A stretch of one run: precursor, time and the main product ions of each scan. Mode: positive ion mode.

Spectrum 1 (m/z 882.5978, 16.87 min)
Peak m/z | 184.0339 | 258.0356 | 267.1883 | 564.2623 | 597.9926 | 625.5440 | 626.5328 | 639.8392 | 683.2668 | 781.2495 | 824.5651 | 850.6265 | 855.3613 | 864.5214
I(rel) | 17 | 42 | 3 | 4 | 4 | 100 | 15 | 3 | 3 | 22 | 5 | 2 | 6 | 4

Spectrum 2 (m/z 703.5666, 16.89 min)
Peak m/z | 183.9974 | 185.0018 | 185.9824 | 685.5002
I(rel) | 100 | 31 | 13 | 17

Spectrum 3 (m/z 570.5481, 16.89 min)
Peak m/z | 121.0015 | 123.0531 | 134.9934 | 137.0930 | 149.0776 | 151.1007 | 158.1126 | 207.1655 | 225.1062 | 254.2046 | 272.2384 | 328.2842 | 371.1529 | 496.4326
I(rel) | 5 | 7 | 12 | 4 | 7 | 5 | 4 | 5 | 57 | 27 | 100 | 13 | 6 | 12

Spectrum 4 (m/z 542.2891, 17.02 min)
Peak m/z | 255.9912 | 269.1712 | 274.0457 | 287.1788 | 374.2748 | 441.2123 | 455.1742 | 510.3260
I(rel) | 4 | 44 | 4 | 43 | 4 | 100 | 6 | 6

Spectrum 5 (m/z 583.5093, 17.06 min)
Peak m/z | 201.1703 | 203.1105 | 267.2078 | 269.2185 | 271.2290 | 277.2646 | 279.2593 | 285.2316 | 287.2410 | 425.4268 | 491.4943 | 509.4842 | 547.6582 | 565.5140
I(rel) | 6 | 8 | 7 | 19 | 4 | 5 | 100 | 19 | 5 | 5 | 31 | 21 | 7 | 46

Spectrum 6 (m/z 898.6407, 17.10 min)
Peak m/z | 221.9532 | 265.1171 | 273.9419 | 283.0889 | 296.0113 | 531.2387 | 612.3353 | 767.4305 | 781.6139 | 786.3043 | 800.5391 | 822.0139 | 865.8601 | 880.6797
I(rel) | 69 | 53 | 43 | 56 | 39 | 44 | 43 | 38 | 100 | 52 | 57 | 83 | 53 | 44

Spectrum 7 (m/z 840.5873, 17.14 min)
Peak m/z | 258.0267 | 361.3305 | 419.1247 | 449.7322 | 476.3568 | 496.4396 | 517.0677 | 542.3401 | 583.4559 | 655.6519 | 739.5441 | 754.5068 | 755.4384 | 782.5814
I(rel) | 100 | 7 | 7 | 8 | 6 | 7 | 6 | 30 | 84 | 8 | 26 | 9 | 9 | 13

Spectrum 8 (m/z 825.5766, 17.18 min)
Peak m/z | 227.2426 | 255.2129 | 283.2701 | 378.3330 | 478.4651 | 562.6993 | 639.5197 | 640.5710 | 651.4956 | 652.5566 | 683.7787 | 767.4914 | 806.7272 | 807.6987
I(rel) | 6 | 8 | 3 | 4 | 5 | 3 | 12 | 100 | 8 | 26 | 5 | 14 | 4 | 13

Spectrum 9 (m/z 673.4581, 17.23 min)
Peak m/z | 158.9899 | 220.1819 | 320.2983 | 370.1215 | 390.1229 | 395.1321 | 519.2670 | 542.2139 | 553.4966 | 577.5517 | 612.5828 | 654.8333 | 655.5861 | 657.0485
I(rel) | 38 | 29 | 18 | 37 | 18 | 33 | 21 | 17 | 19 | 28 | 29 | 94 | 100 | 18

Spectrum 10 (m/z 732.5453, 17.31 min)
Peak m/z | 183.9954 | 184.9824 | 186.0446
I(rel) | 100 | 29 | 11

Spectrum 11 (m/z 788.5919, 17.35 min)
Peak m/z | 184.0514 | 368.1882 | 577.5789 | 601.6469 | 602.6550 | 603.5454 | 604.4121 | 647.5213 | 687.4263 | 728.4216 | 730.7263 | 758.0004 | 770.8057 | 771.6390
I(rel) | 47 | 4 | 9 | 11 | 16 | 100 | 4 | 91 | 5 | 5 | 24 | 5 | 9 | 9

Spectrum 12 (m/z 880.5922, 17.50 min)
Peak m/z | 237.2093 | 387.4229 | 429.3605 | 555.7287 | 597.5067 | 598.4218 | 623.5875 | 638.5481 | 686.1523 | 779.7366 | 783.3083 | 793.6390 | 821.6419 | 822.7371
I(rel) | 22 | 27 | 22 | 72 | 37 | 38 | 36 | 37 | 95 | 70 | 32 | 38 | 100 | 49

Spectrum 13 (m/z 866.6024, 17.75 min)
Peak m/z | 258.0768 | 352.3001 | 361.2570 | 591.7646 | 598.2739 | 609.4883 | 652.3756 | 681.6121 | 725.6125 | 762.5362 | 765.6157 | 808.7178 | 834.7632 | 853.9435
I(rel) | 49 | 12 | 5 | 5 | 9 | 100 | 7 | 8 | 5 | 6 | 27 | 16 | 5 | 5

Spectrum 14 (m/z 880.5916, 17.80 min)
Peak m/z | 183.9905 | 227.2231 | 246.0972 | 374.3182 | 404.2604 | 412.2596 | 570.5067 | 578.3383 | 606.7421 | 623.5732 | 674.6150 | 763.7634 | 821.6180 | 845.1099
I(rel) | 100 | 11 | 17 | 12 | 8 | 12 | 6 | 12 | 12 | 22 | 8 | 6 | 16 | 11

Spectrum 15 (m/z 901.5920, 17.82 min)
Peak m/z | 298.8485 | 341.2320 | 353.0434 | 455.1655 | 457.2811 | 543.1498 | 561.1906 | 621.2813 | 627.1242 | 640.7722 | 659.5693 | 756.7408 | 814.7163 | 883.5015
I(rel) | 99 | 89 | 45 | 43 | 51 | 100 | 40 | 59 | 56 | 58 | 72 | 43 | 48 | 73

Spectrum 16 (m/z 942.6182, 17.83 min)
Peak m/z | 217.9323 | 287.0972 | 315.9321 | 341.3214 | 584.1321 | 603.6065 | 612.2094 | 627.4941 | 628.1575 | 628.7686 | 783.6753 | 942.6096
I(rel) | 3 | 4 | 100 | 5 | 3 | 5 | 2 | 72 | 12 | 5 | 7 | 2

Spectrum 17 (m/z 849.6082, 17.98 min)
Peak m/z | 222.0291 | 227.1359 | 255.2018 | 342.3715 | 508.3588 | 565.3735 | 583.5034 | 626.6083 | 627.7857 | 650.5638 | 718.6231 | 790.1142 | 791.4561 | 792.1677
I(rel) | 10 | 28 | 21 | 6 | 5 | 8 | 8 | 6 | 6 | 12 | 9 | 8 | 100 | 6

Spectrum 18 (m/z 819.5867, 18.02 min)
Peak m/z | 184.0740 | 185.0773 | 222.0147 | 263.8712 | 598.1221 | 780.2800
I(rel) | 100 | 11 | 15 | 2 | 2 | 2

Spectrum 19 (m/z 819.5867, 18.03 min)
Peak m/z | 183.9641 | 185.0848 | 222.0917 | 603.6396 | 604.6252 | 717.5441 | 718.5737 | 740.8856 | 760.5942 | 761.6273 | 787.4956 | 800.7438 | 801.5521 | 802.4633
I(rel) | 100 | 20 | 36 | 8 | 6 | 12 | 49 | 6 | 11 | 6 | 11 | 13 | 20 | 11

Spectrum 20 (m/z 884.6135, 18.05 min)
Peak m/z | 184.0591 | 258.0328 | 279.9915 | 281.0822 | 600.3247 | 627.5052 | 628.5589 | 699.6350 | 782.2823 | 783.5073 | 825.9742
I(rel) | 4 | 34 | 5 | 3 | 2 | 100 | 15 | 2 | 2 | 20 | 3

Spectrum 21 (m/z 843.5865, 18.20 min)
Peak m/z | 389.1873 | 449.3397 | 472.4843 | 477.3078 | 481.3363 | 491.3171 | 575.3456 | 629.7199 | 636.6315 | 658.4752 | 704.0250 | 705.4951 | 757.5193 | 825.8019
I(rel) | 42 | 48 | 62 | 52 | 100 | 38 | 40 | 47 | 32 | 47 | 40 | 32 | 35 | 38

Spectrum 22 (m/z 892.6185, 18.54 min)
Peak m/z | 240.0852 | 258.0635 | 309.3024 | 524.2363 | 566.3928 | 635.5056 | 707.5481 | 770.8531 | 791.4871 | 794.7440 | 834.4107 | 849.6091 | 851.5174 | 875.5051
I(rel) | 10 | 43 | 15 | 9 | 21 | 100 | 11 | 18 | 30 | 11 | 8 | 8 | 7 | 14

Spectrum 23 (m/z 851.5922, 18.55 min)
Peak m/z | 361.2747 | 387.3331 | 540.4808 | 666.6425 | 685.9794 | 721.4716 | 734.4922 | 762.6119 | 764.6401 | 792.6445 | 797.9916 | 828.3349 | 829.5555 | 833.5911
I(rel) | 18 | 21 | 15 | 100 | 18 | 13 | 14 | 15 | 63 | 17 | 24 | 34 | 23 | 31

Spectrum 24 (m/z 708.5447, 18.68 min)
Peak m/z | 184.0741 | 185.0777 | 186.0784
I(rel) | 100 | 26 | 12

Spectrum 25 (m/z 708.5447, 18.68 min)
Peak m/z | 184.0898 | 185.0457 | 186.0306
I(rel) | 100 | 31 | 13

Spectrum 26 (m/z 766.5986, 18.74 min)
Peak m/z | 184.0034 | 185.0342 | 558.2876 | 583.5063 | 623.6025 | 624.5989 | 625.5565 | 638.4188 | 661.5314 | 662.3823 | 688.4193 | 707.5369 | 708.5760 | 728.4617
I(rel) | 64 | 2 | 3 | 4 | 9 | 12 | 100 | 3 | 5 | 42 | 10 | 15 | 6 | 3

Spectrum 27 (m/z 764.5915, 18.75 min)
Peak m/z | 183.9563 | 524.2934 | 579.5828 | 591.5902 | 623.4556 | 706.4769
I(rel) | 21 | 2 | 3 | 4 | 100 | 29

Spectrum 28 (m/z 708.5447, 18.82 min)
Peak m/z | 184.0739 | 185.0775 | 186.0783
I(rel) | 100 | 28 | 12

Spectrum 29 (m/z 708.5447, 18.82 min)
Peak m/z | 183.9908 | 184.9841 | 186.0097
I(rel) | 100 | 33 | 14

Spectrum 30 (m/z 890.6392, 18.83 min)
Peak m/z | 184.0934 | 606.1343 | 611.6315 | 705.7132 | 707.5908 | 708.7545 | 728.2189 | 754.8517 | 759.5612 | 830.6848 | 831.4896 | 832.6445 | 854.7126 | 872.6900
I(rel) | 4 | 3 | 7 | 100 | 70 | 7 | 10 | 4 | 5 | 6 | 6 | 58 | 6 | 13

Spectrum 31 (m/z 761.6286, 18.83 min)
Peak m/z | 183.9230 | 227.1765 | 255.2840 | 282.1037 | 325.3291 | 400.4531 | 504.3676 | 528.4569 | 551.1669 | 576.6044 | 593.4462 | 609.1130 | 634.0919 | 729.5563
I(rel) | 39 | 100 | 74 | 9 | 14 | 11 | 19 | 21 | 13 | 26 | 22 | 12 | 12 | 9

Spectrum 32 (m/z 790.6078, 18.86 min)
Peak m/z | 184.0115 | 262.2418 | 526.4138 | 603.5211 | 604.7977 | 605.6035 | 610.5409 | 628.8513 | 649.5151 | 722.9059 | 732.4758
I(rel) | 36 | 4 | 2 | 3 | 5 | 18 | 10 | 2 | 100 | 2 | 19

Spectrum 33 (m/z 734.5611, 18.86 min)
Peak m/z | 183.9973 | 185.0033 | 186.0159
I(rel) | 100 | 25 | 12

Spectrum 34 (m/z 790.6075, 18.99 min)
Peak m/z | 184.0374 | 524.4199 | 525.2145 | 574.3761 | 605.5233 | 617.6682 | 649.6219 | 662.0653 | 732.5465 | 734.6415
I(rel) | 100 | 20 | 3 | 2 | 15 | 3 | 25 | 2 | 80 | 3

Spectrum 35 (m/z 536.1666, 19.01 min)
Peak m/z | 91.0576 | 149.0453 | 167.0560 | 221.0851 | 223.0644 | 239.0957 | 281.0519 | 299.0625 | 326.9665 | 341.0186 | 344.9774 | 359.0295 | 415.0379 | 503.1094
I(rel) | 3 | 42 | 17 | 9 | 10 | 8 | 45 | 100 | 4 | 7 | 17 | 16 | 47 | 3

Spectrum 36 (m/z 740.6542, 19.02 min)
Peak m/z | 184.0738 | 184.0943 | 185.0774 | 186.0782
I(rel) | 100 | 2 | 24 | 10

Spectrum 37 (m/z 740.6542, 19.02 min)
Peak m/z | 183.9653 | 184.9705 | 185.9742 | 599.5682 | 721.9539 | 722.6180
I(rel) | 100 | 26 | 11 | 4 | 2 | 17

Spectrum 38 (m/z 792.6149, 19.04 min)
Peak m/z | 184.0522 | 185.0139 | 186.0715 | 524.3992 | 525.4342 | 526.4625 | 607.6541 | 609.5173 | 650.5213 | 651.6213 | 733.4097 | 734.6185
I(rel) | 100 | 8 | 3 | 2 | 3 | 4 | 4 | 3 | 2 | 28 | 16 | 24

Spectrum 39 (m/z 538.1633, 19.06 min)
Peak m/z | 149.0454 | 151.0420 | 167.0560 | 223.0644 | 281.0521 | 282.0529 | 283.0497 | 299.0626 | 300.0635 | 301.0603 | 346.9754 | 361.0275 | 416.0388 | 417.0363
I(rel) | 60 | 18 | 29 | 12 | 37 | 17 | 43 | 78 | 40 | 100 | 28 | 22 | 12 | 80

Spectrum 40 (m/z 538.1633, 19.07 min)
Peak m/z | 281.0385 | 282.0639 | 283.0176 | 503.8991 | 505.0896 | 521.0412 | 521.6858
I(rel) | 12 | 6 | 17 | 3 | 47 | 100 | 3

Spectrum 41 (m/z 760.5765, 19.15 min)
Peak m/z | 184.0283 | 185.0251 | 186.0253 | 700.7400 | 701.6182
I(rel) | 100 | 23 | 8 | 3 | 42

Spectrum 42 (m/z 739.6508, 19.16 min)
Peak m/z | 184.0434 | 185.0184 | 720.9522 | 721.6825
I(rel) | 100 | 16 | 2 | 13

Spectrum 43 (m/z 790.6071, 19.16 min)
Peak m/z | 184.0288 | 526.4813 | 604.6868 | 605.6564 | 649.5201 | 730.6803 | 731.5558 | 732.5667
I(rel) | 29 | 2 | 3 | 25 | 100 | 2 | 5 | 61

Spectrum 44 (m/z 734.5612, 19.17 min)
Peak m/z | 184.0320 | 185.0348 | 186.0375 | 350.2916
I(rel) | 100 | 28 | 10 | 2

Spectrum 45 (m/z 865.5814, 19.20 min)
Peak m/z | 463.4138 | 526.2574 | 578.3743 | 605.9006 | 618.5192 | 625.5231 | 626.4909 | 679.3534 | 680.8478 | 734.6402 | 765.5399 | 804.6126 | 805.6282 | 847.7287
I(rel) | 19 | 7 | 6 | 38 | 6 | 10 | 7 | 5 | 78 | 100 | 6 | 10 | 19 | 11

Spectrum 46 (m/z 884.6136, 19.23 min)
Peak m/z | 183.9341 | 280.1452 | 478.3334 | 580.3622 | 583.4993 | 605.7246 | 624.4875 | 628.3637 | 630.3950 | 699.5244 | 725.4393 | 767.5369 | 790.7862 | 811.7673
I(rel) | 100 | 5 | 47 | 5 | 5 | 6 | 5 | 12 | 9 | 4 | 6 | 15 | 5 | 5

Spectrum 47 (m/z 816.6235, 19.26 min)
Peak m/z | 184.0312 | 479.3793 | 605.4588 | 629.6166 | 630.6464 | 631.6077 | 632.4850 | 636.6895 | 643.5071 | 675.5542 | 756.6355 | 757.6038 | 758.7290 | 773.4785
I(rel) | 8 | 3 | 2 | 9 | 20 | 100 | 2 | 2 | 3 | 43 | 9 | 10 | 62 | 2

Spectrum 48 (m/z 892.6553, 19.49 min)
Peak m/z | 221.2095 | 279.2468 | 582.6993 | 591.5718 | 626.9704 | 627.6473 | 705.6466 | 707.6058 | 760.6773 | 761.7631 | 794.9419 | 834.6725 | 874.7781 | 875.6144
I(rel) | 6 | 8 | 6 | 6 | 11 | 6 | 13 | 100 | 8 | 12 | 8 | 27 | 6 | 6

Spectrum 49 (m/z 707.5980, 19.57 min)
Peak m/z | 125.0000 | 184.0741 | 185.0777 | 186.0786
I(rel) | 2 | 100 | 28 | 12

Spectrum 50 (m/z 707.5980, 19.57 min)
Peak m/z | 184.0539 | 185.0274 | 185.9913 | 689.5684
I(rel) | 100 | 31 | 15 | 7

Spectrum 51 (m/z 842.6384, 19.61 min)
Peak m/z | 184.0903 | 255.3126 | 538.4949 | 655.7883 | 657.6602 | 659.5356 | 674.7009 | 701.7055 | 729.5923 | 758.7327 | 783.6516 | 784.7245 | 810.5215 | 825.1050
I(rel) | 91 | 6 | 4 | 6 | 100 | 6 | 4 | 26 | 7 | 6 | 44 | 4 | 4 | 6

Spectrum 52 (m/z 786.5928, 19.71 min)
Peak m/z | 184.0095 | 185.0044 | 186.0788
I(rel) | 100 | 22 | 11

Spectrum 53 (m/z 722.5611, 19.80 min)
Peak m/z | 184.0740 | 185.0776 | 186.0784
I(rel) | 100 | 27 | 12

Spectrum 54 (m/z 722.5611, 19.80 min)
Peak m/z | 183.9998 | 185.0085 | 186.0042 | 364.3134
I(rel) | 100 | 31 | 14 | 2

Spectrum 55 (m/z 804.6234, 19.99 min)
Peak m/z | 184.0348 | 464.4824 | 524.4753 | 605.5551 | 619.5111 | 620.1544 | 631.6138 | 663.5881 | 746.5313 | 747.2342 | 761.3484 | 787.5876
I(rel) | 14 | 3 | 2 | 4 | 67 | 3 | 12 | 43 | 100 | 2 | 10 | 2

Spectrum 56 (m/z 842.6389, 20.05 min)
Peak m/z | 184.0651 | 227.1274 | 228.1947 | 283.2740 | 655.6440 | 656.7087 | 657.5760 | 701.6037 | 715.0799 | 782.6198 | 783.5522 | 784.5086
I(rel) | 3 | 3 | 2 | 2 | 3 | 7 | 100 | 60 | 2 | 3 | 16 | 3

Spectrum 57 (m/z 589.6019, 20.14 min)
Peak m/z | 145.0787 | 161.0836 | 259.2100 | 307.1324 | 325.1504 | 330.0668 | 350.0135 | 413.3092 | 513.6094 | 531.5574 | 532.8279 | 543.5173 | 553.5818 | 571.5128
I(rel) | 5 | 5 | 7 | 4 | 7 | 6 | 6 | 8 | 39 | 100 | 11 | 7 | 8 | 11

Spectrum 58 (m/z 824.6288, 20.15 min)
Peak m/z | 184.0995 | 389.3709 | 400.2140 | 464.4182 | 625.6052 | 639.5337 | 678.5328 | 693.5222 | 764.7758 | 765.5424 | 766.5427 | 767.1899 | 788.7128 | 806.5859
I(rel) | 14 | 4 | 3 | 3 | 14 | 7 | 2 | 7 | 3 | 11 | 100 | 5 | 4 | 2

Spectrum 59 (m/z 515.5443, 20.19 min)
Peak m/z | 242.2488 | 243.2522 | 259.3136 | 260.3168 | 261.3199 | 271.3135 | 272.3169 | 273.3204 | 289.3241 | 290.3275 | 291.3305 | 496.5317 | 497.5342 | 515.5449
I(rel) | 3 | 3 | 8 | 12 | 4 | 66 | 100 | 35 | 22 | 36 | 10 | 6 | 4 | 9

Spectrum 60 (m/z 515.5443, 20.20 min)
Peak m/z | 242.2149 | 243.2033 | 271.2964 | 272.2760 | 273.2489 | 289.2768 | 290.2737 | 484.5443 | 485.5150 | 496.5227 | 497.5052
I(rel) | 3 | 3 | 47 | 65 | 13 | 7 | 11 | 11 | 5 | 100 | 27

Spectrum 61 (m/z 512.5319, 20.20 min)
Peak m/z | 242.2483 | 258.3066 | 270.3072 | 271.3131 | 288.3177 | 289.3241 | 482.5213 | 491.1702 | 494.5229 | 495.5248 | 512.5319
I(rel) | 7 | 10 | 100 | 11 | 22 | 29 | 3 | 2 | 3 | 3 | 14

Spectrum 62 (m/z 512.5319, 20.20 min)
Peak m/z | 242.2210 | 258.2735 | 270.2898 | 271.2732 | 288.2901 | 289.3314 | 482.4648 | 493.6730 | 494.5402 | 495.5558
I(rel) | 5 | 2 | 100 | 11 | 12 | 10 | 13 | 5 | 60 | 9

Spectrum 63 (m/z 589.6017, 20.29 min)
Peak m/z | 260.2164 | 307.2823 | 309.0534 | 323.2447 | 339.3319 | 347.3012 | 423.2780 | 487.4074 | 512.1456 | 513.1935 | 531.5593 | 532.6670 | 571.5410 | 572.3613
I(rel) | 11 | 39 | 27 | 27 | 16 | 5 | 7 | 13 | 48 | 15 | 100 | 14 | 59 | 5

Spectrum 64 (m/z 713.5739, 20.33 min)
Peak m/z | 95.0859 | 225.2227 | 272.2999 | 273.3011 | 316.3444 | 570.5513 | 571.5543 | 572.4921 | 572.5554
I(rel) | 2 | 2 | 2 | 2 | 2 | 11 | 12 | 2 | 100

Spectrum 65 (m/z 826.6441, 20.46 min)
Peak m/z | 184.0654 | 343.2640 | 490.3869 | 575.2671 | 620.3822 | 627.6151 | 641.6985 | 642.3921 | 685.5469 | 715.6680 | 767.9732 | 768.6943 | 794.6757 | 808.7113
I(rel) | 5 | 15 | 6 | 7 | 5 | 16 | 39 | 6 | 7 | 5 | 13 | 100 | 8 | 19

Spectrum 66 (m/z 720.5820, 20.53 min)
Peak m/z | 184.0738 | 185.0775 | 186.0783
I(rel) | 100 | 27 | 11

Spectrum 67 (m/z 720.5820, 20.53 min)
Peak m/z | 184.0435 | 185.0439 | 186.0304
I(rel) | 100 | 31 | 11

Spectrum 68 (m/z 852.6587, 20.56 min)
Peak m/z | 453.1755 | 464.3837 | 610.6215 | 613.6832 | 627.6666 | 711.6006 | 720.7288 | 754.9096 | 765.6204 | 773.8728 | 779.7585 | 793.4587 | 794.7116 | 821.1168
I(rel) | 23 | 30 | 30 | 38 | 34 | 100 | 25 | 35 | 25 | 24 | 23 | 36 | 82 | 26

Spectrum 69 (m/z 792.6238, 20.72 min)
Peak m/z | 184.0571 | 526.4503 | 606.1011 | 606.9167 | 607.6855 | 651.5892 | 734.5660
I(rel) | 29 | 4 | 3 | 8 | 29 | 100 | 64

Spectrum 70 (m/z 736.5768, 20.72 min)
Peak m/z | 184.0740 | 185.0776 | 186.0784
I(rel) | 100 | 26 | 11

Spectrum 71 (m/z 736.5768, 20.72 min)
Peak m/z | 184.0318 | 185.0387 | 186.0274
I(rel) | 100 | 26 | 11

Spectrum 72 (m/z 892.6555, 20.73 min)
Peak m/z | 679.6523 | 693.7670 | 705.7496 | 707.7646 | 761.5136 | 774.6724 | 798.7635 | 805.5201 | 812.8732 | 832.9882 | 834.6695 | 848.8671 | 874.6732 | 875.5882
I(rel) | 32 | 23 | 26 | 100 | 85 | 93 | 40 | 23 | 38 | 32 | 66 | 25 | 28 | 68

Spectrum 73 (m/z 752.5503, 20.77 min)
Peak m/z | 361.2834 | 362.2999 | 363.3367 | 364.3014 | 365.2705 | 366.2922 | 387.3283 | 388.3163 | 389.3334 | 390.3117 | 391.2976 | 392.3062 | 733.9575 | 734.5844
I(rel) | 18 | 25 | 18 | 38 | 47 | 21 | 14 | 23 | 15 | 62 | 100 | 56 | 5 | 43

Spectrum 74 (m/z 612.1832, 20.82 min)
Peak m/z | 149.0456 | 221.0854 | 239.0961 | 285.0110 | 286.0114 | 287.0084 | 299.0630 | 301.0610 | 355.0716 | 356.0722 | 357.0695 | 402.9843 | 417.0370 | 420.9948
I(rel) | 23 | 26 | 24 | 23 | 13 | 20 | 21 | 16 | 69 | 49 | 100 | 12 | 15 | 11

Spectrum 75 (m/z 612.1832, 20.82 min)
Peak m/z | 221.0759 | 223.0663 | 267.0792 | 281.0507 | 282.0879 | 283.0239 | 355.0953 | 356.0759 | 357.0706 | 371.0972 | 373.0742 | 578.2026 | 579.1100 | 595.0865
I(rel) | 6 | 4 | 3 | 6 | 3 | 4 | 64 | 52 | 100 | 3 | 5 | 3 | 8 | 3

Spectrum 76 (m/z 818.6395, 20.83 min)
Peak m/z | 183.9556 | 578.4003 | 632.6190 | 633.5689 | 677.5668 | 760.4910 | 761.2183
I(rel) | 43 | 3 | 2 | 3 | 100 | 55 | 2

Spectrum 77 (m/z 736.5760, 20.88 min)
Peak m/z | 184.0739 | 184.0944 | 185.0775 | 186.0783
I(rel) | 100 | 2 | 26 | 11

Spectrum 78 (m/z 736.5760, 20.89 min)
Peak m/z | 184.0598 | 185.0571 | 186.0410
I(rel) | 100 | 27 | 13

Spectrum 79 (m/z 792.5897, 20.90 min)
Peak m/z | 184.0379 | 508.4379 | 524.3756 | 552.4346 | 607.6011 | 651.5067 | 733.4744 | 734.6096
I(rel) | 100 | 3 | 11 | 2 | 9 | 17 | 3 | 2

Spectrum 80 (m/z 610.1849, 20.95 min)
Peak m/z | 91.0575 | 149.0453 | 167.0560 | 221.0851 | 239.0957 | 267.0000 | 281.0518 | 285.0105 | 299.0626 | 344.9774 | 355.0710 | 400.9857 | 415.0379 | 418.9963
I(rel) | 6 | 18 | 6 | 24 | 20 | 4 | 11 | 29 | 24 | 6 | 100 | 13 | 10 | 9

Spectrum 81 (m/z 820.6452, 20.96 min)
Peak m/z | 184.0258 | 272.2249 | 385.3878 | 635.7164 | 637.6211 | 638.4334 | 679.6583 | 699.6782 | 760.9542 | 761.7512 | 762.7003 | 782.7298 | 783.7899 | 802.6827
I(rel) | 100 | 4 | 2 | 10 | 3 | 3 | 4 | 2 | 6 | 23 | 57 | 10 | 3 | 5

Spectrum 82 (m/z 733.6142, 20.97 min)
Peak m/z | 184.0739 | 185.0775 | 186.0785
I(rel) | 100 | 24 | 11

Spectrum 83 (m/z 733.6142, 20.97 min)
Peak m/z | 183.9961 | 185.0865 | 186.1069 | 715.5701
I(rel) | 100 | 27 | 9 | 21

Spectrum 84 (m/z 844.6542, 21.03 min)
Peak m/z | 184.0174 | 478.4468 | 504.4656 | 506.4060 | 578.3630 | 588.4893 | 659.5920 | 703.5233 | 784.5623 | 786.7368 | 787.4695 | 826.8784 | 827.7375 | 844.6501
I(rel) | 100 | 11 | 7 | 18 | 11 | 8 | 89 | 80 | 21 | 10 | 5 | 7 | 9 | 11

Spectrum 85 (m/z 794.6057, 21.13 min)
Peak m/z | 184.0222 | 651.5654 | 652.7018 | 653.5381 | 654.1600
I(rel) | 57 | 4 | 15 | 100 | 2

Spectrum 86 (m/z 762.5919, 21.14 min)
Peak m/z | 184.0823 | 185.0686 | 186.0344 | 378.2867 | 385.3108 | 744.6919
I(rel) | 100 | 25 | 9 | 24 | 9 | 5

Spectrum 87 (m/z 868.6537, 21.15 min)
Peak m/z | 388.2976 | 491.8527 | 504.3688 | 584.3110 | 586.2392 | 599.2321 | 603.5311 | 611.4656 | 683.6900 | 685.2147 | 808.6696 | 809.7819 | 810.6873 | 851.6765
I(rel) | 6 | 5 | 52 | 3 | 18 | 3 | 3 | 7 | 100 | 4 | 41 | 38 | 22 | 7

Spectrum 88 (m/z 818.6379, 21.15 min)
Peak m/z | 95.0856 | 109.1010 | 123.1169 | 125.0002 | 135.1176 | 184.0739 | 504.3461 | 505.3479 | 506.3558 | 507.3651 | 526.3351 | 527.3335 | 633.5824 | 677.5497
I(rel) | 5 | 3 | 3 | 2 | 2 | 100 | 8 | 4 | 4 | 2 | 5 | 3 | 20 | 21

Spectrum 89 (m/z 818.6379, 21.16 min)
Peak m/z | 184.0549 | 504.4822 | 505.3964 | 506.3967 | 633.6161 | 675.7632 | 676.7651 | 677.6227 | 759.6349 | 760.6419
I(rel) | 5 | 4 | 3 | 4 | 100 | 4 | 9 | 47 | 3 | 10

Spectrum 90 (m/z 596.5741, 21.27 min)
Peak m/z | 316.0369 | 342.0286 | 376.2766 | 376.9450 | 410.3491 | 456.2949 | 458.4601 | 520.3364 | 538.5353 | 541.2093 | 560.5080 | 566.8135 | 578.4745 | 579.4205
I(rel) | 8 | 5 | 87 | 7 | 10 | 15 | 8 | 20 | 100 | 6 | 10 | 12 | 45 | 12

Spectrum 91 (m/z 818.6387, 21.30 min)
Peak m/z | 95.0858 | 97.1017 | 146.9826 | 184.0738 | 265.2554 | 300.8660 | 456.2524 | 477.5011 | 565.1363 | 633.5816 | 677.5601 | 759.5294 | 814.3326 | 815.1811
I(rel) | 7 | 4 | 7 | 100 | 5 | 3 | 4 | 4 | 3 | 38 | 10 | 8 | 3 | 3

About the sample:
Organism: Homo sapiens
Mass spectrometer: LTQ Orbitrap Velos
This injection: strain: HEK293T-ACE2; material: cells; treatment: SARS-CoV-2 infection (USA-WA1/2020)
Title: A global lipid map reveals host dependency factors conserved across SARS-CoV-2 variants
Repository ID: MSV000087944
